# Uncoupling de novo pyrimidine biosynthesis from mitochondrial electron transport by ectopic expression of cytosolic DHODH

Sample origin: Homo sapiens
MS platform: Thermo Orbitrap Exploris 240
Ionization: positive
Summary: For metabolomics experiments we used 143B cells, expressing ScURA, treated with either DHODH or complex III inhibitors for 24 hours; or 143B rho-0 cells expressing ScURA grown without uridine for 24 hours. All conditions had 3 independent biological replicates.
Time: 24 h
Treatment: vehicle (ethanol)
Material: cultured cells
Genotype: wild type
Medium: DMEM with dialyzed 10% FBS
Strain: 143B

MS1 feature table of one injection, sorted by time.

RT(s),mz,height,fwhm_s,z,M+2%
505,893.677,1.8e5,6,-,-
505,279.686,1.8e5,10,-,-
505,869.752,1.6e5,21,-,-
505,100.039,1.5e5,368,-,-
505,74.024,1.3e5,20,-,-
505,228.196,1.3e5,34,-,-
505,220.133,1.1e5,44,-,-
505,324.998,1.1e5,6,-,-
505,246.079,1.1e5,19,-,-
505,314.269,1.1e5,6,-,-
506,116.034,3.0e5,16,-,-
506,415.175,2.4e5,13,-,-
506,306.181,2.3e5,32,-,-
506,838.451,2.1e5,9,-,-
506,775.877,1.4e5,6,-,-
506,829.916,1.2e5,7,-,-
506,829.842,1.2e5,9,-,-
506,230.023,1.0e5,10,-,-
506,843.532,1.0e5,13,-,-
506,224.113,7.9e4,9,-,-
507,546.203,1.8e5,19,-,-
507,213.095,1.4e5,16,-,-
507,283.175,1.3e5,110,-,-
507,505.143,8.7e4,8,-,-
507,834.616,7.2e4,9,-,-
508,267.108,3.4e5,16,-,-
508,572.068,2.8e5,14,-,-
508,892.542,1.9e5,7,-,-
508,840.616,1.8e5,19,-,-
508,96.044,1.7e5,19,-,-
508,225.196,1.3e5,33,-,-
508,830.058,1.2e5,7,-,-
508,721.458,1.2e5,10,-,-
508,272.258,1.2e5,42,-,-
508,332.186,7.8e4,345,-,-
509,284.053,7.7e5,12,-,-
509,302.064,4.5e5,12,-,-
509,67.677,4.5e5,8,-,-
509,277.199,3.0e5,360,-,-
509,195.088,2.0e5,31,-,-
509,809.012,1.8e5,12,-,-
509,214.099,1.7e5,28,-,-
509,835.781,1.6e5,13,-,-
509,93.560,1.4e5,30,-,-
509,774.724,1.4e5,5,-,-
509,114.091,1.3e5,43,-,-
509,829.987,1.3e5,20,-,-
510,69.457,2.9e5,11,-,-
510,840.784,2.0e5,13,-,-
510,869.894,1.5e5,16,-,-
510,286.238,1.1e5,189,-,-
510,331.002,9.1e4,24,-,-
510,388.254,7.1e4,155,-,-
511,777.649,4.4e5,5,-,-
511,126.055,3.7e5,17,-,-
511,608.047,2.0e5,10,-,-
511,152.023,1.6e5,14,-,-
511,254.160,1.6e5,369,-,-
511,127.039,1.6e5,14,-,-
511,212.089,1.5e5,20,-,-
511,253.216,1.0e5,172,-,-
511,840.867,1.0e5,9,-,-
511,210.134,1.0e5,352,-,-
511,811.170,9.7e4,12,-,-
511,279.093,8.7e4,96,-,-
511,178.123,7.8e4,52,-,-
512,407.166,7.2e5,10,1,-
512,615.155,4.5e5,12,1,-
512,212.043,4.4e5,11,-,-
512,842.453,4.0e5,13,-,-
512,208.170,3.2e5,404,-,-
512,122.071,2.4e5,17,-,-
512,204.092,2.2e5,13,-,-
512,204.081,2.1e5,7,-,-
512,841.367,1.9e5,7,-,-
512,838.033,1.9e5,11,-,-
512,93.541,1.9e5,32,-,-
512,93.523,1.7e5,29,-,-
512,842.620,1.6e5,17,-,-
512,93.550,1.6e5,28,-,-
512,837.031,1.4e5,9,-,-
512,187.071,1.2e5,7,-,-
512,252.144,1.1e5,122,-,-
512,93.569,9.6e4,21,-,-
512,282.155,9.3e4,20,-,-
512,251.201,7.8e4,20,-,-
512,383.218,7.8e4,7,-,-
513,144.065,1.1e6,17,1,-
513,777.572,4.1e5,12,-,-
513,892.458,2.5e5,16,-,-
513,893.520,2.0e5,7,-,-
513,721.888,1.8e5,10,-,-
513,843.200,1.6e5,10,-,-
513,837.114,1.5e5,15,-,-
513,839.616,1.4e5,8,-,-
513,196.080,1.1e5,21,-,-
513,93.513,1.1e5,25,-,-
513,215.094,8.9e4,8,-,-
513,93.532,1.9e5,31,-,-
513,892.292,1.9e5,11,-,-
513,98.060,1.8e5,20,-,-
513,721.602,1.7e5,8,-,-
513,835.614,1.6e5,9,3,-
513,840.283,1.3e5,14,-,-
513,186.070,9.9e4,13,-,-
514,841.451,7.0e5,24,-,-
514,324.059,2.7e5,11,-,-
514,893.677,1.4e5,11,-,-
514,775.954,1.3e5,9,-,-
514,287.941,1.3e5,9,-,-
514,860.978,1.2e5,10,-,-
514,186.080,1.1e5,10,-,-
514,784.053,1.0e5,8,-,-
514,239.201,7.3e4,342,-,-
515,721.817,2.0e5,12,-,-
515,840.450,1.9e5,7,-,-
515,238.129,1.5e5,375,-,-
515,838.450,1.2e5,11,-,-
515,274.092,1.2e5,11,-,-
515,850.534,1.1e5,19,-,-
515,842.866,9.1e4,9,-,-
515,78.452,7.7e4,5,-,-
515,224.113,7.1e4,338,-,-
515,272.230,7.0e4,157,-,-
516,840.366,2.4e5,7,1,-
516,262.103,2.3e5,12,-,-
516,840.700,1.7e5,7,-,-
516,204.093,1.7e5,7,-,-
516,842.537,1.7e5,16,-,-
516,836.947,1.6e5,7,-,-
516,784.724,1.5e5,6,-,-
516,131.070,1.4e5,373,-,-
516,728.049,1.3e5,7,-,-
516,426.992,1.1e5,8,-,-
516,191.066,1.0e5,7,-,-
516,813.037,9.6e4,7,-,-
516,260.053,8.6e4,7,-,-
516,186.081,8.5e4,7,-,-
516,839.367,7.6e4,7,-,-
516,194.102,7.3e4,304,-,-
517,777.418,1.1e6,12,-,-
517,849.949,3.6e5,15,-,-
517,849.866,3.0e5,10,-,-
517,338.076,2.3e5,9,-,-
517,849.783,2.0e5,6,3,-
517,277.139,1.8e5,8,-,-
517,652.053,1.6e5,7,-,-
517,893.600,1.2e5,6,-,-
517,385.918,1.1e5,10,-,-
517,292.103,7.5e4,7,-,-
517,684.203,7.1e4,34,-,-
518,235.092,1.6e5,9,-,-
518,241.031,1.2e5,12,-,-
518,450.019,1.0e5,9,-,-
518,837.869,7.6e4,9,-,-
519,721.745,1.3e5,23,-,-
519,776.447,1.0e5,6,-,-
519,131.118,8.3e4,17,-,-
519,839.199,7.5e4,8,-,-
520,850.200,2.5e5,15,-,-
520,838.366,1.3e5,8,-,-
521,438.843,8.5e5,33,-,-
521,784.800,1.9e5,5,-,-
521,353.921,1.2e5,31,-,-
521,236.957,1.0e5,33,-,-
521,204.134,9.4e4,6,-,-
522,850.283,1.7e5,21,-,-
522,514.838,1.3e5,34,-,-
523,850.033,3.7e5,10,-,-
523,705.797,2.1e5,45,-,-
523,573.820,1.1e5,23,-,-
523,780.233,1.0e5,8,-,-
523,721.674,9.1e4,10,-,-
523,578.776,6.8e4,8,-,-
524,336.894,7.5e5,30,1,-
524,221.077,1.5e5,9,-,-
524,653.787,1.2e5,23,-,-
524,658.742,1.1e5,25,-,-
525,618.199,8.4e5,37,-,-
525,433.887,6.2e5,30,-,-
525,711.936,1.7e5,19,-,-
525,720.080,1.5e5,19,-,-
525,476.827,8.2e4,15,-,-
527,618.074,9.8e5,38,-,-
527,146.980,9.1e5,26,-,-
527,706.513,3.9e5,37,-,-
527,427.095,2.5e5,17,-,-
527,830.842,1.6e5,23,-,-
527,618.575,1.5e5,7,-,-
527,492.008,1.4e5,11,-,-
527,556.794,1.2e5,25,-,-
527,720.366,9.5e4,23,-,-
527,840.618,9.4e4,6,-,-
527,636.760,8.5e4,22,-,-
527,766.932,2.2e5,14,-,-
527,706.656,1.9e5,15,-,-
527,190.957,1.3e5,22,-,-
527,618.700,9.8e4,19,-,-
527,630.196,8.2e4,13,-,-
528,617.823,8.2e5,37,2,-
